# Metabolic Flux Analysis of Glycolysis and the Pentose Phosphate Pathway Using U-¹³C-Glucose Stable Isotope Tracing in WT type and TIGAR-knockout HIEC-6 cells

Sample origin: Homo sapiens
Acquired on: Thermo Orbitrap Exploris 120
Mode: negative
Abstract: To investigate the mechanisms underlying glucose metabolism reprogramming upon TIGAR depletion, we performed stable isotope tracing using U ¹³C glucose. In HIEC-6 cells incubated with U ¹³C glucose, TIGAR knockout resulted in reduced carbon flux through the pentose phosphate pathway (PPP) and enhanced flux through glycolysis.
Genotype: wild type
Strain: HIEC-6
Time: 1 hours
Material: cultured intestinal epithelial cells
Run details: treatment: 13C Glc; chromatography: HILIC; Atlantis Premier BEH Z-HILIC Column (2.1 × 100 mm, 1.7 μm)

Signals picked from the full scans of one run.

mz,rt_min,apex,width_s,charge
265.1479,3.02,1.7e5,8,-
244.9426,3.03,9.9e5,4,1
191.9838,3.03,6.1e5,1,-
198.0748,3.03,5.4e5,5,1
350.0893,3.03,4.4e5,4,1
114.9493,3.03,3.0e5,29,-
139.9846,3.03,2.6e5,3,-
326.0450,3.03,2.3e5,4,-
268.9871,3.03,3.7e5,5,-
251.0209,3.03,3.2e5,5,1
251.0707,3.03,2.8e5,2,-
100.9336,3.03,2.0e5,5,-
92.0345,3.04,7.4e5,5,-
159.9392,3.04,5.0e5,2,-
209.1547,3.04,3.0e5,14,-
191.9838,3.04,5.4e5,2,-
208.9659,3.04,3.2e5,4,-
130.0874,3.05,3.9e5,1,-
232.0125,3.05,3.5e5,5,-
159.9392,3.05,4.0e5,2,1
292.0337,3.05,2.7e5,5,1
85.0043,3.06,3.9e5,22,-
128.0353,3.06,2.0e5,2,-
191.9838,3.07,5.1e5,2,-
170.9969,3.07,2.8e5,2,-
199.0724,3.08,2.1e5,3,-
141.0169,3.08,1.7e6,3,-
114.9341,3.08,2.5e5,25,-
168.9894,3.09,2.4e5,7,-
251.0707,3.10,1.8e5,3,-
117.9287,3.12,8.7e5,4,-
136.8917,3.13,8.3e5,8,-
135.8948,3.13,3.1e5,8,-
119.9470,3.13,1.6e5,7,-
168.9894,3.13,3.1e5,3,-
146.9660,3.13,1.8e5,14,-
160.9358,3.14,5.4e5,2,-
165.8373,3.14,5.4e5,11,-
211.9292,3.14,4.2e5,14,-
161.9135,3.14,2.9e5,1,-
187.8848,3.14,2.9e5,7,-
167.8344,3.14,1.7e5,5,-
189.8818,3.14,1.7e5,7,-
154.9474,3.14,9.4e5,1,-
116.0717,3.14,8.0e5,3,-
172.9579,3.14,5.7e5,1,-
114.9341,3.14,4.3e5,13,-
216.8538,3.14,4.1e5,5,-
272.8832,3.14,3.9e5,1,-
196.9943,3.14,3.9e5,1,-
181.0289,3.14,2.8e5,1,-
222.0554,3.14,2.7e5,1,-
92.9280,3.14,2.4e5,5,-
314.9302,3.14,2.3e5,1,-
178.9837,3.14,2.0e5,1,-
189.0405,3.14,2.0e5,1,-
157.0134,3.14,1.8e5,1,-
94.9251,3.14,1.7e5,5,-
117.9287,3.14,9.3e5,2,1
209.1547,3.14,2.6e5,7,-
118.9269,3.14,2.2e5,13,-
152.0023,3.14,2.2e5,2,-
211.0386,3.14,2.1e5,2,-
298.1296,3.14,1.9e5,3,-
168.8362,3.16,3.6e5,1,-
191.9838,3.17,6.6e5,5,-
159.9392,3.17,4.8e5,2,-
114.9493,3.17,3.1e5,2,-
199.0724,3.18,1.4e6,2,1
298.9977,3.18,2.5e5,2,-
168.8363,3.18,4.5e5,3,-
160.9355,3.19,9.7e5,8,-
191.9838,3.19,7.1e5,4,-
117.9287,3.19,6.2e5,1,-
130.0874,3.19,3.8e5,9,-
236.9768,3.19,3.7e5,54,-
135.8948,3.19,2.4e5,6,-
196.0591,3.21,2.9e5,4,1
346.0580,3.21,6.3e5,2,1
322.0136,3.21,5.8e5,2,1
246.9211,3.21,2.4e5,4,-
217.0030,3.22,1.2e6,14,-
291.0159,3.22,7.7e5,5,1
266.9714,3.22,4.6e5,5,1
249.0053,3.22,3.3e5,5,1
206.9503,3.22,3.1e5,5,-
290.0181,3.22,2.9e5,5,1
181.0288,3.22,2.5e5,3,-
229.9968,3.22,2.1e5,5,-
224.9609,3.22,1.8e5,4,-
249.9199,3.22,1.7e5,3,-
119.0350,3.22,2.9e5,2,-
168.8362,3.24,5.1e5,1,-
238.9688,3.24,2.4e5,32,-
117.9287,3.24,6.1e5,4,-
163.8403,3.24,3.4e5,6,-
191.9838,3.25,6.7e5,2,1
181.0719,3.25,2.2e5,2,-
307.1122,3.26,7.4e5,7,1
189.0405,3.26,4.5e5,2,1
229.1346,3.26,4.4e5,7,1
159.9392,3.26,4.1e5,2,-
202.0485,3.26,3.8e5,1,-
201.0255,3.27,8.6e5,14,-
163.0400,3.27,6.3e5,2,1
181.0288,3.27,4.7e5,2,1
121.0295,3.27,3.1e5,2,-
152.0023,3.27,2.8e5,3,-
141.0169,3.27,1.6e6,2,-
206.0492,3.27,2.9e5,3,-
356.0285,3.27,2.6e5,4,-
209.1547,3.27,2.4e5,5,-
192.9114,3.27,2.2e5,5,-
315.9305,3.27,2.1e5,3,-
176.8953,3.27,1.9e5,10,-
316.8900,3.27,1.7e5,6,-
308.9376,3.28,1.4e6,3,1
217.9914,3.28,5.6e5,3,1
383.1224,3.28,4.1e5,3,1
238.0252,3.28,2.9e5,4,-
378.0104,3.28,2.7e5,4,-
119.0502,3.28,2.2e5,4,-
265.0443,3.28,2.0e5,2,-
312.9315,3.28,1.6e5,3,-
202.0485,3.28,5.0e5,3,1
357.0263,3.28,4.7e5,4,1
262.0697,3.28,4.6e5,4,1
296.0074,3.28,4.0e5,4,-
454.0346,3.28,2.4e5,2,-
218.0225,3.28,2.2e5,4,-
249.9813,3.28,2.2e5,3,-
417.0602,3.28,2.1e5,3,1
222.0554,3.28,2.1e5,3,-
405.1043,3.28,1.9e5,3,1
195.9058,3.28,6.5e5,24,1
89.0244,3.28,6.5e5,4,-
163.0401,3.28,6.3e5,2,-
165.0193,3.28,2.3e5,4,1
121.0295,3.29,3.2e5,3,1
100.9336,3.29,2.9e5,3,-
265.0500,3.29,2.5e5,4,-
115.9207,3.29,1.7e5,3,-
379.0081,3.29,3.6e5,5,1
284.0517,3.29,2.5e5,5,1
146.0459,3.30,1.9e5,3,-
117.9287,3.30,6.4e5,6,-
168.8362,3.30,3.8e5,2,-
236.9528,3.31,2.5e5,13,-
163.0401,3.32,3.3e5,2,-
159.9392,3.33,3.3e5,2,-
377.1567,3.33,3.9e5,2,1
190.9860,3.33,2.8e5,19,-
287.0172,3.33,2.5e5,3,1
371.1366,3.33,2.4e5,2,-
383.1768,3.33,1.9e5,2,-
280.9970,3.34,2.5e5,3,1
218.9583,3.34,2.3e5,32,-
481.9835,3.34,1.6e5,3,-
130.0874,3.35,3.2e5,4,-
191.9838,3.35,6.7e5,5,-
117.9287,3.35,4.8e5,2,-
211.9292,3.36,5.0e5,4,-
144.8664,3.36,3.7e5,1,-
187.8848,3.36,3.6e5,1,-
146.8635,3.36,2.9e5,1,-
210.9313,3.36,2.3e5,4,-
189.8818,3.36,2.0e5,1,-
213.9263,3.36,1.7e5,5,-
172.8302,3.36,9.9e5,1,-
174.8291,3.36,4.0e5,2,-
172.8320,3.36,2.9e5,2,-
219.8454,3.36,2.5e5,1,-
174.8272,3.36,2.4e5,2,-
153.8686,3.37,9.4e5,1,-
180.8596,3.37,9.2e5,1,-
285.0454,3.37,8.1e5,1,-
216.8537,3.37,7.9e5,1,-
146.8668,3.37,7.1e5,1,-
302.0517,3.37,6.4e5,1,-
138.8901,3.37,6.2e5,1,-
238.9128,3.37,6.1e5,1,-
225.0655,3.37,5.8e5,1,-
155.8656,3.37,5.6e5,1,-
159.9393,3.37,4.4e5,3,-
96.9221,3.37,4.3e5,1,-
182.8616,3.37,4.2e5,1,-
240.0513,3.37,4.0e5,1,-
181.0289,3.37,2.6e5,1,-
128.8713,3.37,2.4e5,1,-
108.9020,3.37,2.0e5,1,-
223.0686,3.37,1.4e6,1,-
198.9543,3.37,1.4e6,1,-
201.0710,3.37,1.2e6,1,1
96.9696,3.37,9.8e5,1,-
89.0244,3.37,8.5e5,4,-
177.8600,3.37,6.2e5,1,-
174.8609,3.37,5.2e5,1,-
216.9648,3.37,4.7e5,1,-
176.8592,3.37,3.5e5,1,-
179.8601,3.37,3.1e5,1,-
195.0436,3.37,3.0e5,1,-
197.9579,3.37,3.0e5,1,-
283.0297,3.37,2.3e5,1,-
199.9540,3.37,1.9e5,1,-
179.8569,3.37,1.8e5,1,-
100.9259,3.38,4.1e5,3,-
693.3355,3.38,2.1e5,2,-
215.0328,3.38,1.5e6,2,-
135.8949,3.38,1.2e6,1,-
160.8420,3.38,1.1e6,2,-
70.9461,3.38,2.6e5,5,-
695.9981,3.38,2.0e5,4,-
135.8948,3.39,1.3e6,1,-
837.3395,3.40,2.2e5,3,-
132.8678,3.40,6.1e5,2,-
129.0387,3.42,1.3e6,1,-
89.0244,3.42,7.7e5,2,-
197.9731,3.42,2.0e5,9,-
223.0500,3.42,1.4e6,10,-
132.9002,3.43,1.0e6,2,-
162.8394,3.43,7.8e5,2,-
220.0495,3.43,2.0e5,4,-
137.8919,3.43,7.7e5,2,-
367.1052,3.43,2.5e5,4,-
217.0830,3.44,2.8e5,2,-
74.0247,3.44,2.6e5,2,-
128.0399,3.44,1.7e5,2,-
193.9791,3.44,2.5e5,9,-
72.9431,3.44,2.2e5,11,-
140.9759,3.45,3.8e5,10,-
136.8632,3.45,3.4e5,4,-
839.3368,3.45,2.1e5,2,-
170.8333,3.46,2.7e5,3,-
943.5131,3.46,1.8e5,3,-
258.1095,3.46,1.2e6,2,1
137.8919,3.46,8.6e5,1,-
165.8319,3.46,2.1e5,9,-
162.8394,3.47,6.9e5,2,-
696.6638,3.47,1.9e5,4,-
137.8919,3.47,1.0e6,1,-
142.9729,3.47,4.2e5,10,-
694.6670,3.47,2.9e5,1,-
838.6715,3.47,2.7e5,6,-
87.9726,3.47,2.4e5,8,-
944.0114,3.47,1.9e5,3,-
117.0194,3.47,8.3e5,7,-
195.9761,3.47,3.5e5,10,-
694.0011,3.47,2.6e5,4,-
163.8359,3.47,2.5e5,3,-
116.9286,3.48,1.4e6,3,-
240.0514,3.48,2.4e5,8,-
838.5047,3.48,1.9e5,1,-
112.9993,3.48,1.6e5,10,-
132.8679,3.48,1.4e6,5,-
102.0197,3.48,3.4e5,11,-
97.9313,3.48,2.5e5,8,-
162.8393,3.49,8.8e5,2,-
100.9259,3.49,6.0e5,8,-
840.0016,3.49,3.8e5,2,-
96.9221,3.49,2.6e5,8,-
132.0487,3.49,1.7e5,8,-
101.9242,3.49,1.7e5,7,-
192.0336,3.49,4.6e5,3,-
838.0056,3.49,4.4e5,2,-
84.0455,3.49,4.2e5,3,-
70.9461,3.49,2.8e5,6,-
203.0866,3.50,1.3e6,6,-
78.9590,3.50,7.7e5,8,-
82.9541,3.50,5.8e5,7,-
199.0724,3.50,3.1e5,4,-
183.0663,3.50,2.9e5,6,-
126.0310,3.50,2.1e5,8,-
202.0743,3.50,2.0e5,7,-
227.9605,3.50,4.9e5,4,-
836.0088,3.50,3.5e5,8,-
84.9512,3.50,2.6e5,4,-
131.8901,3.50,2.0e5,5,-
236.7994,3.50,1.9e5,4,-
154.9475,3.50,1.8e5,5,-
145.0506,3.50,1.7e5,7,-
74.0247,3.51,5.3e5,4,-
245.0972,3.51,3.2e5,3,-
209.9500,3.51,2.3e5,4,-
144.9700,3.51,1.8e5,8,-
221.9581,3.51,1.7e5,4,-
320.0623,3.51,1.7e5,5,-
94.9251,3.51,1.6e6,5,-
110.8990,3.51,9.9e5,1,-
283.0298,3.51,9.8e5,4,-
73.0295,3.51,5.6e5,7,-
327.0236,3.51,2.1e5,4,-
89.9697,3.51,2.1e5,8,-
129.8705,3.51,1.9e5,7,-
361.0071,3.51,1.9e5,4,-
130.0510,3.51,1.6e5,7,-
128.8921,3.52,1.3e6,6,-
220.0930,3.52,7.6e5,3,-
98.0247,3.52,4.4e5,7,-
176.8591,3.52,3.4e5,4,-
373.1254,3.52,2.7e5,4,-
82.0298,3.52,2.6e5,3,-
179.0561,3.52,2.4e5,5,-
230.8012,3.52,1.8e5,5,-
130.8892,3.52,1.4e6,8,-
217.0830,3.52,1.2e6,2,-
180.8596,3.52,6.4e5,5,-
116.0354,3.52,5.9e5,8,-
170.8322,3.52,5.5e5,6,-
325.0266,3.52,3.3e5,4,-
98.9490,3.52,3.3e5,4,-
318.0102,3.52,2.9e5,3,-
148.8638,3.52,1.7e5,7,-
96.9696,3.52,1.0e6,8,-
132.8863,3.52,5.6e5,7,-
80.9652,3.52,4.3e5,3,-
146.0459,3.52,4.2e5,3,-
321.0036,3.52,3.4e5,4,-
88.0404,3.52,3.2e5,9,-
289.0500,3.52,3.2e5,6,-
282.0335,3.52,2.9e5,4,-
216.9649,3.52,2.5e5,6,-
156.9446,3.52,1.9e5,7,-
302.0517,3.53,4.4e5,8,-
265.0192,3.53,2.1e5,5,-
170.8293,3.53,1.6e6,6,-
319.0065,3.53,8.9e5,5,-
276.9316,3.53,7.9e5,5,-
232.9247,3.53,2.9e5,1,-
129.8930,3.53,2.4e5,3,-
275.9353,3.53,2.2e5,4,-
234.8023,3.53,1.9e5,6,-
166.9838,3.53,1.8e5,5,-
100.9461,3.53,1.7e5,3,-
231.8028,3.53,1.6e5,2,-
181.8571,3.53,1.6e5,3,-
238.9128,3.54,5.4e5,3,-
179.8601,3.54,4.1e5,4,-
217.8539,3.54,3.9e5,4,-
142.0509,3.54,3.4e5,8,-
179.8570,3.54,2.0e5,6,-
174.8288,3.54,1.8e5,2,-
293.1758,3.54,1.8e5,10,-
318.9798,3.54,1.7e5,8,-
198.9543,3.54,9.3e5,7,-
114.9493,3.54,5.5e5,4,-
159.9393,3.54,5.3e5,4,-
312.9084,3.54,3.2e5,2,-
172.8299,3.54,3.1e5,6,-
197.9579,3.54,3.0e5,5,-
258.9211,3.54,2.3e5,5,-
112.8961,3.55,6.8e5,4,-
74.0247,3.55,5.1e5,3,-
182.8565,3.55,4.2e5,4,-
484.5564,3.55,4.1e5,3,-
406.6293,3.55,2.3e5,3,-
278.9813,3.55,1.9e5,5,-
178.8564,3.55,1.6e5,7,-
203.0866,3.55,1.5e6,3,-
180.8596,3.55,9.7e5,3,-
197.8079,3.55,8.8e5,9,-
334.6940,3.55,8.3e5,3,-
323.1071,3.55,4.1e5,4,-
710.3486,3.55,3.4e5,3,-
176.8593,3.55,2.8e5,2,-
180.8558,3.55,2.3e5,7,-
998.0896,3.55,2.2e5,3,-
410.6239,3.55,2.0e5,3,-
184.8586,3.55,1.7e5,3,-
216.8538,3.56,1.7e6,4,-
330.6997,3.56,7.7e5,3,-
155.8656,3.56,7.1e5,2,-
138.8901,3.56,6.9e5,5,-
178.8588,3.56,6.6e5,5,-
160.9356,3.56,6.4e5,4,-
556.4917,3.56,5.9e5,3,-
174.8609,3.56,5.7e5,4,-
630.4242,3.56,5.5e5,2,-
182.8616,3.56,5.4e5,3,-
702.3596,3.56,4.3e5,2,-
117.9287,3.56,3.6e5,4,-
262.7588,3.56,3.5e5,2,-
818.2519,3.56,3.2e5,2,-
195.9058,3.56,3.2e5,4,-
214.8593,3.56,2.2e5,2,-
184.8315,3.56,2.0e5,4,-
967.1150,3.56,1.7e5,2,-
258.7642,3.56,1.3e6,3,-
1004.0810,3.56,1.1e6,2,1
260.7614,3.56,8.0e5,3,-
201.0709,3.56,8.0e5,7,-
706.3542,3.56,7.6e5,3,-
1002.0837,3.56,7.6e5,2,-
704.3567,3.56,7.0e5,2,-
177.8599,3.56,6.8e5,5,-
708.3514,3.56,6.6e5,2,-
482.5592,3.56,5.8e5,3,-
632.4215,3.56,5.7e5,3,-
112.9225,3.56,4.9e5,3,-
1008.0759,3.56,4.9e5,2,-
554.4944,3.56,4.7e5,2,-
